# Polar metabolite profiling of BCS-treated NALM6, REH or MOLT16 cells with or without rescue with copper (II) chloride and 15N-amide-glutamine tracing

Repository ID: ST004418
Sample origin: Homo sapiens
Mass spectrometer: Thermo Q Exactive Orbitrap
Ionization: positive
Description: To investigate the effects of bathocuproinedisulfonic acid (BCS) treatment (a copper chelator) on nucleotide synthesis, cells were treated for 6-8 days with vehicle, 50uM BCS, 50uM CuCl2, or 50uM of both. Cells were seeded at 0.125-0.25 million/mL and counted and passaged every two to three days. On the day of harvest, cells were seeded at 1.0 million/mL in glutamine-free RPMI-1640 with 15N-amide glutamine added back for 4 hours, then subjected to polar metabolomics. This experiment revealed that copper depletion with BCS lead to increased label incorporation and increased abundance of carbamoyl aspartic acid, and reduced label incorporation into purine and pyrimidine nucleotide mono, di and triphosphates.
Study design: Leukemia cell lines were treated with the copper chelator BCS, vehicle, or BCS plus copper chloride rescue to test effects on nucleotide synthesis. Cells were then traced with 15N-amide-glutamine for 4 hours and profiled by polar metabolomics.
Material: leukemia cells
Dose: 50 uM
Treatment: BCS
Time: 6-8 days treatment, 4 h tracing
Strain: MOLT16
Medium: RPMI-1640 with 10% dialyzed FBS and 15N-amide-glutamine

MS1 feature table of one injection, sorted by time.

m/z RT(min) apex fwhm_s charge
257.967 17.78 5.6e4 189 -
280.983 17.81 9.0e4 241 -
302.243 17.94 5.5e4 80 -
218.936 17.99 7.4e4 230 -
233.967 18.07 7.6e4 144 -
352.920 18.09 5.7e4 138 -
440.942 18.14 1.4e5 36 1
274.993 18.14 1.2e5 210 -
462.925 18.17 6.4e4 34 -
197.017 18.20 1.6e5 187 -
122.006 18.27 1.0e5 238 -
221.017 18.27 9.6e4 250 -
198.001 18.38 9.7e4 178 -
119.040 18.43 8.6e4 153 -
219.983 18.43 6.8e4 96 -
297.959 18.45 1.9e5 173 -
438.840 18.45 1.3e5 94 -
315.969 18.45 6.4e4 119 -
273.959 18.53 1.1e5 158 -
203.956 18.53 5.7e4 96 -
244.932 18.56 1.2e5 241 -
418.892 18.58 8.3e4 100 -
182.078 18.58 6.0e4 233 -
374.902 18.61 4.1e5 134 1
102.055 18.61 3.8e5 117 -
143.040 18.61 3.5e5 236 -
393.946 18.61 6.4e4 131 -
344.891 18.63 8.2e4 162 -
274.943 18.63 6.8e4 138 -
460.823 18.63 5.9e4 39 -
296.925 18.66 2.4e5 48 -
202.922 18.66 1.4e5 40 -
422.866 18.66 1.1e5 60 1
378.873 18.66 9.3e4 40 -
164.930 18.66 8.3e4 53 -
186.944 18.68 3.7e5 45 1
362.897 18.68 1.2e5 15 -
266.914 18.68 1.0e5 37 -
202.934 18.68 9.6e4 31 -
184.920 18.68 6.8e4 29 -
